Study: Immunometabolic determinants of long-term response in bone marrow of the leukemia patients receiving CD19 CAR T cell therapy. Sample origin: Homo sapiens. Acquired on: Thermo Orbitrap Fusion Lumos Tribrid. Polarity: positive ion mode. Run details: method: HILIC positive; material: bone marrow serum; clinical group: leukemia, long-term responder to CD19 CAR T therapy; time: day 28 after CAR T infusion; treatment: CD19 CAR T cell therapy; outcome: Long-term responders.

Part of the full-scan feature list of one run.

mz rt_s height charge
97.040 305 1.1e6 -
344.279 305 1.0e6 -
220.133 305 9.5e5 -
343.267 305 4.4e5 -
290.269 305 2.9e5 -
527.379 305 2.5e5 -
126.091 305 2.0e5 -
167.076 305 1.7e5 -
88.076 306 8.7e5 -
226.082 306 6.5e5 -
450.357 306 4.4e5 -
299.162 306 2.8e5 -
219.174 306 2.5e5 -
299.139 306 1.8e5 -
130.159 306 1.2e6 1
112.051 306 3.8e5 -
230.248 306 2.2e5 -
369.348 306 1.8e5 -
114.066 307 1.5e6 -
143.081 307 1.7e5 -
178.123 307 1.6e5 -
125.071 308 1.3e6 -
178.288 308 9.6e5 -
122.096 308 7.6e5 -
568.339 308 5.5e5 1
300.202 308 2.8e5 -
414.358 308 2.7e5 -
482.405 308 2.0e5 -
123.092 308 1.6e5 -
242.223 309 4.3e5 -
95.086 309 2.3e5 -
116.107 309 1.9e5 -
203.220 309 1.7e5 -
422.327 310 5.8e5 1
479.332 310 2.4e5 -
127.050 310 1.9e5 -
548.369 311 2.7e5 -
785.652 311 1.1e6 1
547.358 311 8.7e5 -
178.290 311 8.6e5 -
787.665 311 5.2e5 1
799.667 311 3.3e5 -
277.191 311 2.9e5 -
174.103 312 8.3e5 -
783.636 312 3.8e5 -
83.060 313 1.8e6 1
394.295 313 1.3e6 1
81.045 313 1.3e6 -
125.071 313 1.2e6 -
104.107 313 8.8e5 -
396.311 313 7.5e5 1
157.170 313 2.6e5 -
339.289 313 2.6e5 -
527.295 313 1.9e5 -
221.137 313 1.7e5 -
757.621 313 7.8e5 1
175.087 313 7.4e5 -
192.175 313 3.7e5 -
358.295 313 2.4e5 -
130.085 313 1.7e5 -
759.635 314 4.3e5 1
727.574 314 5.8e5 1
580.408 314 2.7e5 -
509.342 314 2.1e5 -
731.604 315 1.5e6 1
499.348 315 1.1e6 -
124.084 315 5.3e5 -
392.279 315 4.6e5 -
191.154 315 3.0e5 -
83.060 315 1.4e6 -
100.112 315 1.7e5 -
717.590 316 4.0e5 -
534.296 316 3.8e5 -
510.390 316 2.9e5 -
153.139 316 2.2e5 -
121.065 316 1.8e5 -
194.165 316 1.7e5 -
554.393 316 1.8e6 1
578.393 316 4.6e5 -
78.175 316 4.4e5 -
725.556 316 4.2e5 -
127.087 316 2.7e5 -
286.144 316 2.6e5 -
78.176 316 2.3e5 -
723.542 316 2.2e5 -
77.951 317 2.9e5 -
689.558 318 1.7e6 1
483.328 318 7.5e5 1
687.543 318 2.0e5 -
208.170 318 2.0e5 -
508.376 318 1.7e6 1
120.081 318 1.6e6 -
210.160 318 5.0e5 -
504.307 318 4.8e5 -
271.093 318 4.4e5 -
330.246 318 3.6e5 -
516.306 318 2.9e5 -
322.295 318 2.4e5 -
313.274 318 2.2e5 -
356.168 318 2.2e5 -
236.176 318 2.1e5 -
147.080 318 1.8e5 -
128.107 318 1.6e5 -
99.092 319 2.6e5 -
302.196 319 2.4e5 -
296.149 319 2.1e5 -
238.191 319 2.0e5 -
527.296 319 1.8e5 -
83.060 319 1.8e6 -
366.264 319 9.4e5 1
356.280 319 7.1e5 1
101.107 319 6.7e5 -
196.144 319 4.7e5 -
585.270 319 3.0e5 -
578.254 319 2.2e5 -
127.050 319 1.8e5 -
371.327 319 1.7e5 -
647.512 320 8.2e5 1
483.364 320 6.9e5 -
330.264 320 3.9e5 -
113.107 320 3.0e5 -
217.105 320 2.6e5 -
528.307 320 2.4e5 -
332.207 320 2.1e5 -
663.454 320 2.1e5 -
109.101 320 1.7e5 -
86.060 320 1.6e5 -
480.308 320 1.7e6 1
502.292 320 1.4e6 1
506.360 320 8.6e5 1
526.292 320 5.1e5 -
312.130 320 5.1e5 -
141.066 320 4.7e5 -
444.380 320 3.4e5 -
180.088 320 2.7e5 -
645.496 320 2.0e5 -
126.111 320 1.9e5 -
494.360 321 4.6e5 -
95.060 321 3.6e5 -
500.276 321 3.1e5 -
88.051 321 2.1e5 -
182.165 321 1.9e5 -
583.254 321 1.7e5 -
240.232 321 1.6e5 -
121.084 321 1.6e5 -
225.135 322 2.3e5 -
143.082 322 2.3e5 -
414.321 322 2.2e5 -
95.085 322 1.7e5 -
265.176 322 1.6e5 -
340.248 322 9.4e5 1
412.306 322 3.1e5 -
619.480 322 2.8e5 -
300.217 322 2.4e5 -
187.071 322 2.1e5 -
302.215 323 1.2e6 -
165.139 323 2.8e5 -
115.087 323 2.4e5 -
208.133 323 2.2e5 -
262.191 323 1.8e5 -
158.154 323 1.5e6 1
219.057 323 6.6e5 -
187.098 323 5.9e5 -
118.086 323 4.8e5 -
130.065 323 4.3e5 -
82.053 323 3.8e5 -
348.135 323 3.1e5 -
112.051 323 2.0e5 -
454.293 324 1.6e6 -
98.984 324 9.4e5 -
125.000 324 8.8e5 -
552.402 324 5.7e5 -
279.170 324 5.0e5 -
592.470 324 4.2e5 -
172.087 324 3.8e5 -
452.277 324 3.8e5 -
337.274 324 3.7e5 -
106.086 324 2.9e5 -
300.200 324 2.8e5 -
166.072 324 2.7e5 -
100.051 324 2.5e5 -
196.181 324 2.4e5 -
190.098 324 2.3e5 -
572.370 324 1.2e6 -
289.221 324 4.4e5 -
170.129 324 4.1e5 -
343.295 324 3.9e5 -
152.047 324 2.1e5 -
538.386 325 5.6e5 -
328.248 325 1.5e6 1
566.322 326 5.4e5 -
540.366 326 3.2e5 -
386.290 327 7.0e5 -
602.392 327 5.4e5 -
302.233 327 5.0e5 -
131.095 327 4.7e5 -
455.297 327 4.0e5 -
130.591 327 3.7e5 -
242.223 327 4.9e5 -
130.588 327 4.7e5 -
224.176 327 2.9e5 -
510.392 328 1.7e6 -
115.123 328 3.1e5 -
464.313 329 1.2e6 -
80.131 329 8.0e5 -
124.335 329 7.2e5 -
312.217 330 9.5e5 1
534.296 330 9.2e5 -
361.274 330 7.6e5 -
339.289 331 1.0e6 -
129.102 331 6.7e5 -
377.166 331 4.7e5 -
492.308 331 4.5e5 -
116.107 331 2.5e5 -
414.322 331 2.3e5 -
100.051 331 2.1e5 -
308.280 331 2.0e5 -
112.076 331 1.8e5 -
490.291 332 8.8e5 -
139.123 332 4.5e5 -
239.149 332 3.2e5 -
298.115 332 3.0e5 -
480.344 332 3.0e5 -
94.065 332 2.5e5 -
196.144 332 2.2e5 -
187.098 332 1.9e5 -
296.149 332 1.8e5 -
356.168 332 1.7e5 -
528.308 332 1.6e6 1
313.274 332 8.3e5 -
530.323 332 6.3e5 -
94.136 332 3.6e5 -
136.062 332 1.9e5 -
312.115 332 1.8e5 -
627.534 333 1.7e6 1
305.197 333 9.3e5 -
625.519 333 3.7e5 1
190.097 333 3.5e5 -
269.099 333 3.2e5 1
146.060 333 3.2e5 -
228.196 333 2.9e5 -
533.255 333 2.5e5 -
141.066 333 2.0e5 -
335.279 333 2.0e5 -
146.980 333 1.9e5 -
114.091 333 1.7e5 -
599.503 333 1.2e6 1
341.305 333 6.2e5 -
361.274 333 6.1e5 -
524.275 333 5.8e5 1
300.217 333 4.5e5 -
466.293 333 4.3e5 -
118.065 333 3.9e5 -
82.053 333 2.9e5 -
444.380 333 2.9e5 -
352.306 333 2.3e5 -
91.054 333 2.0e5 -
99.055 333 1.8e5 -
253.105 333 1.7e5 -
118.123 334 1.4e6 -
339.289 334 9.8e5 -
86.096 334 9.4e5 -
388.305 334 4.5e5 -
266.139 334 2.7e5 -
603.534 335 8.6e5 1
101.107 335 7.3e5 -
386.290 335 6.3e5 1
105.066 335 5.5e5 -
601.519 335 5.3e5 1
400.254 335 3.4e5 -
490.280 335 1.7e5 -
500.275 335 1.6e6 1
130.065 335 1.3e6 1
575.503 335 9.1e5 1
156.113 335 7.8e5 -
460.282 335 7.3e5 -
440.277 335 7.3e5 -
358.259 335 7.0e5 1
581.239 335 6.5e5 1
577.518 335 4.6e5 1
111.092 335 3.6e5 -
228.020 335 3.0e5 -
283.108 335 1.9e5 -
178.123 335 1.8e5 -
476.276 336 1.9e6 1
540.366 336 1.6e6 1
313.274 336 1.2e6 1
436.282 336 4.7e5 -
177.139 336 2.6e5 -
384.274 336 2.3e5 -
549.487 336 3.1e5 -
460.204 336 1.9e5 -
217.105 337 2.4e5 -
311.258 337 2.2e5 -
474.259 337 2.1e5 -
440.314 337 1.7e5 -
221.092 338 6.5e5 -
105.066 338 6.0e5 -
479.229 338 3.3e5 -
88.051 338 3.1e5 -
538.350 338 2.7e5 1
121.065 338 1.7e5 -
218.048 338 7.0e5 1
210.993 338 4.3e5 -
87.055 338 2.8e5 -
126.066 338 1.9e5 -
534.316 339 4.6e5 1
459.251 339 3.2e5 -
360.274 339 3.0e5 -
152.047 339 2.5e5 -
241.204 339 2.3e5 -
484.254 339 2.1e5 -
229.004 339 2.1e5 -
426.262 339 1.9e5 -
170.129 339 6.1e5 -
172.087 339 2.2e5 -
478.197 340 3.8e5 1
358.259 340 2.3e5 -
312.217 340 3.2e5 -
182.165 340 2.3e5 -
605.237 340 2.1e5 -
137.071 340 1.9e5 -
220.108 340 1.7e5 -
308.186 341 6.2e5 -
417.240 341 2.6e5 1
457.233 341 1.6e5 -
118.086 342 4.5e5 -
236.176 342 2.0e5 -
336.192 342 1.9e5 -
130.061 343 4.9e5 -
274.201 343 1.7e5 -
152.057 343 1.4e6 1
248.075 343 9.1e5 1
138.055 343 3.2e5 -
179.035 343 2.8e5 -
73.076 343 2.0e5 -
100.112 343 1.8e5 -
498.319 343 1.6e5 -
124.087 344 1.7e6 -
240.102 344 5.8e5 1
284.147 344 5.8e5 -
197.128 344 2.1e5 -
521.272 344 1.9e5 -
287.237 344 1.7e5 -
158.154 345 1.8e6 1
199.001 345 8.9e5 1
181.028 345 8.1e5 1
479.229 345 3.5e5 1
234.197 345 2.0e5 -
494.285 345 2.0e5 -
516.316 345 1.7e5 -
467.348 345 1.2e6 1
339.268 345 5.7e5 -
508.374 345 3.4e5 -
330.228 345 1.8e5 -
151.087 346 1.5e6 -
526.265 346 1.1e6 -
463.233 346 7.2e5 -
383.105 346 5.2e5 -
531.220 346 4.3e5 -
484.304 346 1.9e5 -
302.196 346 1.9e5 -
385.102 346 1.8e5 -
200.023 346 1.7e5 -
462.267 346 2.4e5 -
584.262 346 2.1e5 -
271.165 346 1.9e5 -
72.081 347 2.5e5 -
299.139 347 1.6e6 1
585.271 347 1.1e6 1
332.243 347 4.6e5 -
88.076 347 3.6e5 -
200.997 347 3.4e5 -
157.975 347 2.2e5 -
283.108 347 1.8e5 -
190.050 348 5.1e5 -
178.289 348 3.9e5 -
102.975 348 2.2e5 -
140.002 349 1.1e6 -
243.184 349 2.8e5 -
272.186 349 2.8e5 -
129.102 350 7.8e5 1
139.988 350 1.8e5 -
532.252 350 6.7e5 1
120.081 350 6.6e5 -
156.984 350 2.7e5 -
444.380 350 2.4e5 -
537.879 350 2.1e5 -
386.239 350 1.9e5 -
137.107 350 1.7e5 -
137.046 351 7.9e5 -
125.107 351 7.2e5 -
301.118 351 3.3e5 1
261.068 351 2.4e5 -
106.086 351 2.3e5 -
180.102 351 1.7e5 -
490.207 352 3.5e5 -
126.136 352 4.8e5 -
85.076 352 2.0e5 -
137.046 353 1.1e6 1
